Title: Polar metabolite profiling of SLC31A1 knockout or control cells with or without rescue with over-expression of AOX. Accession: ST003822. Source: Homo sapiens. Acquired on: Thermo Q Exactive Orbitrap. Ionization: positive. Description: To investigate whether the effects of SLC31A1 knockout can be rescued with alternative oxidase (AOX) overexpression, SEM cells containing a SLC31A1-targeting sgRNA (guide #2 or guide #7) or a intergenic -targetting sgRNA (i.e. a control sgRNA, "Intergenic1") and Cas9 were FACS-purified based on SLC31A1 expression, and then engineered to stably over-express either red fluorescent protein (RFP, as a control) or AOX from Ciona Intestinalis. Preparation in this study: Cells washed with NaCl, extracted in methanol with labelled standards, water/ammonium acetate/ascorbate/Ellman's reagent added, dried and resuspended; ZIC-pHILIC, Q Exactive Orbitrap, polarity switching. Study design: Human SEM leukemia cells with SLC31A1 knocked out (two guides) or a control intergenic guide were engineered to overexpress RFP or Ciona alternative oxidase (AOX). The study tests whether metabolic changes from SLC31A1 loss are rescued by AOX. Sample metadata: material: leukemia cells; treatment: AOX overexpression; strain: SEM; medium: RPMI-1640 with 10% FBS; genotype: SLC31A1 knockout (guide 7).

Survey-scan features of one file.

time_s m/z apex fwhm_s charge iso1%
419 302.097 3.2e5 21 - -
419 194.048 2.3e5 22 - -
419 258.073 1.8e5 18 - -
419 282.083 1.6e5 18 - -
419 409.084 1.4e5 15 - -
419 401.069 1.4e5 19 - -
419 302.086 1.2e5 75 - -
419 271.092 9.6e4 28 - -
419 327.070 8.8e4 13 - -
419 261.144 8.5e4 22 - -
419 459.171 7.2e4 18 - -
419 181.061 7.1e4 25 - -
419 380.117 6.6e4 18 - -
419 276.118 6.3e4 10 - -
419 179.082 6.0e4 28 - -
419 341.116 5.8e4 39 - -
419 367.004 5.8e4 9 - -
419 318.081 5.7e4 19 - -
419 255.061 5.6e4 10 - -
419 385.073 5.5e4 13 - -
419 453.074 5.2e4 19 - -
420 156.102 2.5e5 18 - -
420 119.090 1.9e5 18 - -
420 331.113 1.8e5 27 - -
420 154.050 1.7e5 42 - -
420 116.077 1.6e5 21 - -
420 463.088 1.5e5 22 - -
420 217.118 1.4e5 22 - -
420 229.118 8.1e4 24 - -
420 334.112 7.8e4 21 - -
420 506.150 6.6e4 10 - -
420 136.039 5.8e4 18 - -
422 116.065 3.8e5 13 - -
422 158.045 9.6e4 19 - -
422 288.071 7.7e4 18 - -
422 186.087 7.4e4 7 - -
422 473.139 6.8e4 13 - -
423 116.103 3.5e5 16 - -
423 345.080 1.7e5 69 - -
423 246.145 1.4e5 22 - -
423 211.071 1.4e5 21 - -
423 166.050 9.4e4 28 - -
423 405.112 7.3e4 15 - -
423 366.074 6.8e4 16 - -
423 228.086 5.4e4 9 - -
423 159.186 5.4e4 40 - -
425 116.038 2.4e5 9 - -
425 208.075 2.2e5 21 - -
425 279.058 1.6e5 39 - -
425 389.121 1.2e5 33 - -
425 130.123 1.1e5 18 - -
425 420.149 1.0e5 10 - -
425 304.149 1.0e5 18 - -
425 490.154 9.5e4 22 - -
425 417.065 7.5e4 12 - -
425 120.101 5.0e4 9 - -
426 157.097 4.3e5 21 - -
426 121.081 3.7e5 19 - -
426 176.092 1.8e5 39 - -
426 372.139 1.2e5 13 - -
426 144.138 9.5e4 73 - -
426 373.074 9.0e4 28 - -
426 384.085 8.5e4 53 - -
426 138.091 5.1e4 46 - -
426 276.083 4.6e4 12 - -
428 241.155 3.6e5 24 - -
428 190.107 3.3e5 55 - -
428 183.029 2.2e5 25 - -
428 263.089 2.1e5 19 - -
428 155.034 1.5e5 16 - -
428 175.071 9.9e4 33 - -
428 403.097 8.2e4 18 - -
428 73.028 7.7e4 9 - -
428 260.124 6.1e4 25 - -
429 390.119 3.7e5 39 - -
429 289.072 1.6e5 27 - -
429 648.190 9.6e4 13 - -
429 485.070 6.7e4 24 - -
429 263.189 6.6e4 7 - -
431 130.159 2.3e5 104 - -
431 246.061 2.1e5 81 - -
431 173.044 1.3e5 21 - -
431 462.160 1.1e5 27 - -
431 344.096 9.3e4 66 - -
431 149.044 7.9e4 21 - -
431 170.045 7.6e4 36 - -
431 152.071 7.3e4 10 - -
431 147.076 6.7e4 22 - -
431 139.039 5.4e4 12 - -
432 130.067 4.3e5 6 - -
432 347.096 3.4e5 55 - -
432 141.018 2.0e5 16 - -
432 113.023 1.3e5 34 - -
432 389.031 1.1e5 30 - -
432 273.119 9.8e4 24 - -
432 116.084 8.6e4 22 - -
432 328.113 8.3e4 31 - -
432 399.069 8.0e4 19 - -
432 199.060 7.9e4 10 - -
432 136.022 7.3e4 15 - -
